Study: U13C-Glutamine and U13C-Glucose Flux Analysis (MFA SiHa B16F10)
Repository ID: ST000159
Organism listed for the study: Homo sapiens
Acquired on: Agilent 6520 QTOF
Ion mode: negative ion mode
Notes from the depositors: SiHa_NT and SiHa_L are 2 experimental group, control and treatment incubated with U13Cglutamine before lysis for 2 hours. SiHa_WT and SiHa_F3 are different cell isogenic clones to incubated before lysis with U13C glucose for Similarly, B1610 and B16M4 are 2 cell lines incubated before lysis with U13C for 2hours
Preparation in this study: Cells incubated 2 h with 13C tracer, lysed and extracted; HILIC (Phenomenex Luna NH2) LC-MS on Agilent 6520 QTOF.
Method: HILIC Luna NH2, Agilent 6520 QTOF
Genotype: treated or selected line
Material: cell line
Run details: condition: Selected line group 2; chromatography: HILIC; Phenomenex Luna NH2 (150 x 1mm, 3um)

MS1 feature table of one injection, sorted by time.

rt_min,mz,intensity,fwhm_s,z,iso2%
24.52,657.792,2.0e3,130,-,-
24.53,176.978,2.1e3,36,-,-
24.55,176.917,3.1e3,6,-,-
24.57,340.893,1.2e3,50,-,-
24.58,640.781,1.6e3,163,-,-
24.58,195.030,1.4e3,15,-,-
24.58,597.820,1.1e3,8,-,-
24.62,195.910,2.9e3,26,-,-
24.63,275.879,1.8e3,10,-,-
24.63,285.047,1.7e3,53,1,-
24.67,276.929,1.3e3,22,-,-
24.68,392.852,1.2e3,10,-,-
24.70,254.957,2.1e3,95,-,-
24.70,630.793,1.3e3,74,-,-
24.72,314.881,2.2e3,19,-,-
24.72,157.125,1.2e3,4,-,-
24.72,538.804,1.1e3,81,-,-
24.75,216.917,1.3e3,52,-,-
24.78,439.876,3.9e3,262,-,-
24.78,581.813,1.4e3,23,-,-
24.78,622.821,1.3e3,91,-,-
24.78,264.007,1.2e3,35,-,-
24.80,259.921,3.2e3,192,-,-
24.80,275.883,1.7e3,26,-,-
24.80,195.032,1.6e3,41,-,-
24.82,516.812,1.4e3,20,-,-
24.83,760.766,1.7e3,153,-,-
24.85,459.830,1.2e3,117,-,-
24.87,275.107,1.4e3,41,-,-
24.90,276.882,1.8e3,66,-,-
24.92,254.906,3.7e3,137,-,-
24.92,177.036,1.3e3,19,-,-
24.93,350.861,2.0e3,72,1,-
24.93,595.793,2.0e3,6,-,-
24.93,734.768,1.9e3,207,-,-
24.93,233.044,1.6e3,17,-,-
24.93,379.909,1.3e3,14,-,-
24.95,759.767,1.1e3,129,-,-
24.97,330.898,1.4e3,39,-,-
24.97,208.070,1.2e3,53,-,-
24.98,501.842,1.6e3,15,-,-
25.00,413.858,3.9e3,12,-,-
25.00,176.921,3.5e3,8,-,-
25.00,176.974,1.6e3,9,-,-
25.02,276.926,1.4e3,19,-,-
25.02,350.910,1.1e3,9,-,-
25.03,682.789,1.7e3,217,-,-
25.05,658.790,1.7e3,226,-,-
25.05,551.811,1.5e3,52,-,-
25.07,212.916,1.1e3,9,-,-
25.08,519.849,3.7e3,244,-,-
25.08,276.881,1.5e3,12,-,-
25.08,307.078,1.3e3,55,-,-
25.08,177.040,1.2e3,9,-,-
25.08,392.850,1.1e3,27,1,-
25.10,196.904,3.0e3,9,-,-
25.10,319.887,1.3e3,63,-,-
25.12,276.929,1.3e3,13,-,-
25.15,254.954,2.0e3,9,-,-
25.15,516.801,1.5e3,12,-,-
25.17,176.979,1.9e3,19,-,-
25.22,596.809,2.3e3,42,-,-
25.22,312.981,1.4e3,9,-,-
25.23,413.858,3.7e3,10,-,-
25.25,270.880,3.0e3,5,-,-
25.25,350.911,1.1e3,14,-,-
25.28,174.059,1.9e3,211,-,-
25.28,264.009,1.1e3,10,-,-
25.32,478.837,1.9e3,125,-,-
25.32,332.883,1.8e3,68,-,-
25.33,374.850,1.7e3,9,-,-
25.35,186.973,3.0e3,191,-,-
25.35,452.820,1.2e3,66,1,53
25.37,253.021,1.9e3,110,-,-
25.38,176.974,1.5e3,9,-,-
25.42,596.811,2.4e3,7,-,-
25.42,392.847,1.3e3,25,-,-
25.43,314.881,2.6e3,21,-,-
25.43,177.035,1.5e3,21,-,-
25.47,233.047,1.9e3,14,-,-
25.47,275.106,1.5e3,65,-,-
25.48,612.785,2.8e3,251,-,-
25.48,285.050,1.8e3,24,-,-
25.48,208.071,1.3e3,17,-,-
25.48,264.005,1.2e3,10,-,-
25.52,638.782,3.6e3,220,-,-
25.53,580.814,3.4e3,225,-,-
25.53,657.791,2.2e3,116,-,-
25.53,195.031,2.0e3,24,-,-
25.55,295.889,1.4e3,117,-,-
25.57,413.853,3.7e3,13,-,-
25.57,320.886,1.2e3,151,-,-
25.58,270.881,3.3e3,35,-,-
25.58,553.818,2.5e3,104,-,-
25.58,276.929,1.2e3,24,-,-
25.58,216.918,1.2e3,26,-,-
25.60,208.068,1.2e3,8,-,-
25.62,196.907,3.4e3,40,-,-
25.65,413.859,3.9e3,6,-,-
25.65,492.800,1.9e3,184,-,-
